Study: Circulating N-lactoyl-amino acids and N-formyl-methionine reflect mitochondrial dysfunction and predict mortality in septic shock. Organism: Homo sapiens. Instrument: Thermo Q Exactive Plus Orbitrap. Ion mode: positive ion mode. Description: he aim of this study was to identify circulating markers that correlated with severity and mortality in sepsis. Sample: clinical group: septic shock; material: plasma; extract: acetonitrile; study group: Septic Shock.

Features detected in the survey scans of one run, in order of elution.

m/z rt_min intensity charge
804.672 5.48 4.7e5 1
121.923 5.48 4.5e5 -
532.806 5.48 4.3e5 -
428.796 5.48 4.3e5 -
687.726 5.48 4.2e5 -
586.813 5.48 4.2e5 -
717.746 5.48 4.2e5 -
736.715 5.48 4.1e5 -
922.755 5.48 4.0e5 -
826.776 5.48 3.9e5 -
728.802 5.48 3.9e5 1
617.772 5.48 3.9e5 -
715.749 5.48 3.8e5 -
766.713 5.48 3.8e5 -
814.724 5.48 3.7e5 1
570.762 5.48 3.6e5 -
785.702 5.48 3.6e5 1
610.851 5.48 3.5e5 -
608.718 5.48 3.5e5 -
737.710 5.48 3.4e5 -
686.728 5.48 3.4e5 -
670.759 5.48 3.4e5 -
618.771 5.48 3.3e5 -
320.877 5.48 3.2e5 -
688.724 5.48 3.1e5 -
637.739 5.48 3.1e5 -
768.711 5.48 3.1e5 -
632.782 5.48 3.1e5 -
696.782 5.48 3.0e5 1
735.717 5.48 2.8e5 -
390.858 5.48 2.7e5 -
964.682 5.48 2.5e5 -
670.737 5.48 2.5e5 -
638.737 5.48 2.4e5 -
114.893 5.48 2.3e5 -
315.879 5.48 2.3e5 -
784.704 5.48 2.3e5 -
883.682 5.48 2.2e5 -
612.809 5.48 2.1e5 -
708.828 5.48 2.0e5 -
416.855 5.48 2.0e5 -
137.818 5.48 2.0e5 -
534.805 5.48 2.0e5 -
902.648 5.48 2.0e5 -
612.850 5.48 2.0e5 -
526.772 5.48 1.9e5 -
572.780 5.48 1.8e5 -
933.668 5.48 1.8e5 -
632.802 5.48 1.7e5 -
534.824 5.48 1.5e5 -
590.746 5.48 1.4e5 -
906.625 5.48 1.3e5 -
355.012 5.48 1.2e5 -
121.916 5.48 1.2e5 -
490.834 5.48 1.1e5 -
222.900 5.48 1.1e5 -
79.925 5.48 1.1e5 -
966.648 5.48 1.0e5 -
434.867 5.50 1.1e6 -
336.872 5.50 6.7e5 -
276.850 5.50 6.7e5 -
376.825 5.50 4.8e5 -
294.880 5.50 4.4e5 -
567.005 5.50 4.0e5 -
432.851 5.50 3.9e5 -
109.917 5.50 3.4e5 -
416.895 5.50 3.3e5 -
695.784 5.50 3.2e5 -
138.933 5.50 3.1e5 -
474.803 5.50 3.0e5 -
236.903 5.50 2.5e5 -
588.751 5.50 2.2e5 -
363.012 5.50 2.1e5 -
619.766 5.50 2.0e5 -
514.873 5.50 2.0e5 -
83.222 5.50 2.0e5 -
634.783 5.50 1.7e5 -
136.071 5.50 1.7e5 -
534.785 5.50 1.7e5 -
308.850 5.50 1.6e5 -
434.849 5.50 1.5e5 -
833.694 5.50 1.3e5 -
516.831 5.50 1.3e5 -
276.868 5.50 1.2e5 -
182.888 5.50 1.2e5 -
164.935 5.50 8.0e4 -
132.066 5.52 1.3e6 -
207.978 5.52 6.6e5 -
469.027 5.52 5.5e5 -
332.911 5.52 3.8e5 -
265.035 5.52 3.2e5 -
753.828 5.52 3.0e5 -
461.878 5.52 1.8e5 -
332.927 5.52 1.3e5 -
333.096 5.52 1.2e5 -
224.943 5.54 1.2e6 -
687.888 5.54 1.1e6 -
404.866 5.54 1.1e6 -
589.911 5.54 1.1e6 -
690.899 5.54 1.1e6 -
592.921 5.54 1.0e6 -
319.910 5.54 9.2e5 -
756.839 5.54 7.2e5 -
559.873 5.54 6.7e5 -
401.856 5.54 6.6e5 -
502.843 5.54 6.2e5 -
461.896 5.54 5.8e5 -
398.965 5.54 5.8e5 -
324.918 5.54 5.8e5 -
366.911 5.54 5.6e5 -
221.933 5.54 5.6e5 -
306.889 5.54 5.5e5 -
562.863 5.54 5.0e5 -
390.947 5.54 4.9e5 -
698.797 5.54 4.7e5 -
406.864 5.54 4.7e5 -
796.773 5.54 4.1e5 -
136.886 5.54 4.0e5 -
591.910 5.54 4.0e5 -
758.839 5.54 3.9e5 -
854.815 5.54 3.6e5 -
518.875 5.54 3.5e5 -
368.926 5.54 3.4e5 -
499.833 5.54 3.3e5 -
321.908 5.54 3.2e5 -
660.839 5.54 3.0e5 -
363.901 5.54 3.0e5 -
564.882 5.54 2.8e5 -
226.941 5.54 2.8e5 -
600.820 5.54 2.7e5 -
464.887 5.54 2.6e5 -
420.897 5.54 2.5e5 -
79.990 5.54 2.5e5 -
303.879 5.54 2.5e5 -
504.841 5.54 2.5e5 -
354.957 5.54 2.4e5 -
896.749 5.54 2.4e5 -
700.797 5.54 2.2e5 -
403.853 5.54 2.2e5 -
362.855 5.54 2.1e5 -
856.814 5.54 2.0e5 -
894.751 5.54 2.0e5 -
136.953 5.54 1.9e5 -
136.964 5.54 1.9e5 -
406.845 5.54 1.9e5 -
793.762 5.54 1.8e5 -
597.809 5.54 1.8e5 -
348.957 5.54 1.7e5 -
136.926 5.54 1.6e5 -
559.853 5.54 1.5e5 -
123.920 5.54 1.3e5 -
338.851 5.54 1.3e5 -
310.847 5.54 8.2e4 -
176.868 5.56 5.8e5 -
138.933 5.56 2.0e5 -
504.822 5.56 1.3e5 -
308.984 5.58 1.1e6 -
152.022 5.58 1.1e6 -
441.958 5.58 9.4e5 -
403.943 5.58 7.8e5 -
213.006 5.58 7.0e5 -
307.964 5.58 4.4e5 -
539.935 5.58 3.8e5 -
406.961 5.58 3.0e5 -
136.930 5.58 3.0e5 -
98.926 5.58 2.5e5 -
86.909 5.58 1.7e5 -
334.815 5.58 7.8e4 -
180.872 5.59 1.3e6 -
136.936 5.59 1.3e6 -
176.884 5.59 6.2e5 -
572.761 5.59 2.6e5 -
203.139 5.59 2.2e5 -
430.794 5.59 1.9e5 -
216.064 5.59 1.5e5 -
178.865 5.59 1.2e5 -
335.877 5.59 1.2e5 -
330.819 5.61 1.3e6 -
138.920 5.61 9.1e5 -
472.785 5.61 8.1e5 -
493.999 5.61 6.8e5 -
668.736 5.61 5.2e5 -
332.817 5.61 5.0e5 -
474.784 5.61 3.8e5 -
376.807 5.61 3.7e5 -
351.069 5.61 3.4e5 -
632.760 5.61 3.4e5 -
336.853 5.61 3.3e5 -
474.765 5.61 2.7e5 -
670.717 5.61 2.4e5 -
572.741 5.61 1.8e5 -
476.763 5.61 1.7e5 -
510.741 5.61 1.6e5 -
434.830 5.61 1.6e5 -
330.139 5.61 1.4e5 -
94.934 5.61 1.0e5 -
405.079 5.63 1.2e6 -
208.119 5.63 1.2e6 -
232.842 5.63 8.4e5 -
276.832 5.63 7.6e5 -
412.764 5.63 3.3e5 -
210.122 5.63 3.1e5 -
234.840 5.63 3.1e5 -
398.020 5.63 2.7e5 -
278.830 5.63 2.2e5 -
414.762 5.63 2.2e5 -
118.061 5.63 1.8e5 -
213.063 5.63 1.7e5 -
576.699 5.63 1.3e5 -
102.055 5.65 1.3e6 -
314.787 5.65 9.7e5 -
151.144 5.65 9.6e5 -
178.951 5.65 9.1e5 -
171.160 5.65 7.1e5 -
376.788 5.65 4.7e5 -
316.785 5.65 3.8e5 -
201.066 5.65 3.6e5 -
175.108 5.65 2.7e5 -
171.158 5.65 2.6e5 -
229.118 5.65 1.5e5 -
634.740 5.65 1.3e5 -
416.741 5.65 1.2e5 -
288.075 5.65 1.0e5 -
163.110 5.67 1.2e6 -
74.060 5.67 7.2e5 -
237.181 5.67 4.9e5 -
246.237 5.67 3.5e5 -
476.744 5.67 2.7e5 -
414.744 5.67 2.5e5 -
392.967 5.67 2.5e5 -
370.754 5.67 1.3e5 -
84.044 5.67 1.3e5 -
172.166 5.69 7.5e5 -
229.155 5.69 6.9e5 -
355.012 5.69 6.5e5 -
103.039 5.69 5.6e5 -
111.148 5.69 3.1e5 -
124.087 5.69 2.5e5 -
152.071 5.69 1.9e5 -
391.284 5.69 1.3e5 -
144.102 5.71 8.1e5 -
274.910 5.71 6.1e5 -
170.058 5.71 4.2e5 -
255.033 5.73 1.1e6 -
348.100 5.73 8.0e5 -
464.953 5.73 7.6e5 -
246.033 5.73 5.9e5 -
546.956 5.75 1.3e6 -
104.987 5.75 1.2e6 -
307.971 5.75 1.1e6 -
257.143 5.75 9.1e5 -
291.128 5.75 8.4e5 -
225.157 5.75 7.9e5 -
186.982 5.75 7.8e5 -
285.178 5.75 7.7e5 -
628.958 5.75 6.7e5 -
328.035 5.75 6.5e5 -
301.035 5.75 6.4e5 -
301.990 5.75 6.1e5 -
165.100 5.75 5.8e5 -
288.079 5.75 5.5e5 -
76.039 5.75 4.6e5 -
751.963 5.75 4.2e5 -
137.984 5.75 4.1e5 -
357.157 5.75 4.0e5 -
166.084 5.75 3.9e5 -
206.076 5.75 3.8e5 -
299.984 5.75 3.5e5 -
722.942 5.75 3.5e5 -
845.948 5.75 2.9e5 -
135.003 5.75 2.8e5 -
640.939 5.75 2.7e5 -
147.003 5.75 2.5e5 -
176.041 5.75 2.4e5 -
446.077 5.75 2.3e5 -
586.891 5.75 1.7e5 -
244.006 5.77 1.3e6 -
202.006 5.77 1.3e6 -
391.980 5.77 1.2e6 -
555.986 5.77 1.1e6 -
612.021 5.77 1.1e6 -
575.977 5.77 1.0e6 -
696.031 5.77 9.4e5 -
241.999 5.77 8.5e5 -
389.973 5.77 8.4e5 -
637.989 5.77 8.2e5 -
534.975 5.77 7.8e5 -
78.046 5.77 7.8e5 -
776.990 5.77 7.8e5 -
698.981 5.77 7.3e5 -
694.025 5.77 6.9e5 -
473.983 5.77 6.9e5 -
587.958 5.77 6.7e5 -
778.034 5.77 6.5e5 -
298.025 5.77 5.7e5 -
858.993 5.77 5.6e5 -
553.980 5.77 5.6e5 -
635.982 5.77 5.5e5 -
430.104 5.77 5.4e5 -
432.981 5.77 5.4e5 -
105.004 5.77 5.0e5 -
792.964 5.77 4.9e5 -
719.988 5.77 4.6e5 -
717.986 5.77 4.3e5 -
104.980 5.77 4.2e5 -
940.997 5.77 3.5e5 -
874.967 5.77 3.4e5 -
576.478 5.77 2.9e5 -
269.018 5.79 1.2e6 -
616.977 5.79 8.7e5 -
576.499 5.79 8.6e5 -
350.984 5.79 8.4e5 -
773.499 5.79 7.5e5 -
500.992 5.79 7.3e5 -
884.022 5.79 6.0e5 -
739.981 5.79 5.0e5 -
268.966 5.79 4.7e5 -
505.955 5.79 4.1e5 -
761.518 5.79 3.9e5 -
439.160 5.79 3.9e5 -
599.937 5.79 3.4e5 -
244.954 5.79 3.3e5 -
780.984 5.79 3.3e5 -
93.667 5.79 3.0e5 -
462.031 5.79 3.0e5 -
187.012 5.79 2.3e5 -
255.986 5.79 2.2e5 -
813.999 5.81 1.3e6 1
75.444 5.81 1.1e6 -
638.012 5.81 9.4e5 2
268.975 5.81 8.6e5 -
418.989 5.81 8.3e5 -
826.481 5.81 7.5e5 -
937.003 5.81 7.3e5 -
710.962 5.81 6.7e5 2
657.979 5.81 6.4e5 -
669.960 5.81 5.8e5 -
84.556 5.81 5.5e5 -
514.968 5.81 5.3e5 -
272.007 5.81 4.4e5 -
269.027 5.81 4.0e5 -
534.493 5.81 3.6e5 -
87.218 5.81 3.5e5 -
444.985 5.81 3.5e5 -
695.991 5.81 2.6e5 -
598.991 5.81 2.4e5 -
773.999 5.81 2.4e5 -
978.506 5.81 2.3e5 -
187.024 5.81 2.2e5 -
123.003 5.81 1.8e5 -
650.494 5.83 1.3e6 -
855.001 5.83 1.2e6 2
691.496 5.83 1.1e6 -
720.016 5.83 1.1e6 2
802.019 5.83 1.0e6 2
907.983 5.83 1.0e6 -
527.991 5.83 6.4e5 -
269.049 5.83 4.2e5 -
949.485 5.83 4.2e5 -
269.031 5.83 3.7e5 -
187.080 5.83 3.5e5 -
555.000 5.83 2.6e5 -
747.000 5.83 2.1e5 -
896.003 5.85 8.1e5 -
989.986 5.85 6.0e5 -
978.004 5.85 4.5e5 -
251.983 5.85 4.5e5 -
937.504 5.85 3.6e5 -
350.973 5.85 3.5e5 -
843.521 5.85 3.4e5 -
826.982 5.85 3.3e5 -
267.110 5.86 1.3e6 -
333.139 5.86 1.1e6 -
732.498 5.86 1.1e6 -
75.444 5.86 8.3e5 -
814.500 5.86 8.0e5 -
365.105 5.86 7.9e5 -
432.974 5.86 7.1e5 -
609.994 5.86 5.8e5 -
679.515 5.86 5.3e5 -
84.556 5.86 4.9e5 -
884.522 5.86 3.5e5 -
518.015 5.86 2.9e5 -
105.999 5.86 2.8e5 -
597.512 5.86 2.7e5 -
296.060 5.86 1.9e5 -
96.329 5.86 1.7e5 -
268.850 5.88 5.9e5 -
966.025 5.88 4.2e5 -
186.909 5.88 4.1e5 -
354.009 5.88 3.2e5 -
570.012 5.90 1.3e6 -
529.011 5.90 1.2e6 -
611.014 5.90 1.1e6 -
543.014 5.90 1.1e6 -
707.020 5.90 1.1e6 -
441.094 5.90 1.0e6 -
581.993 5.90 8.9e5 -
540.992 5.90 8.3e5 -
104.956 5.90 7.8e5 -
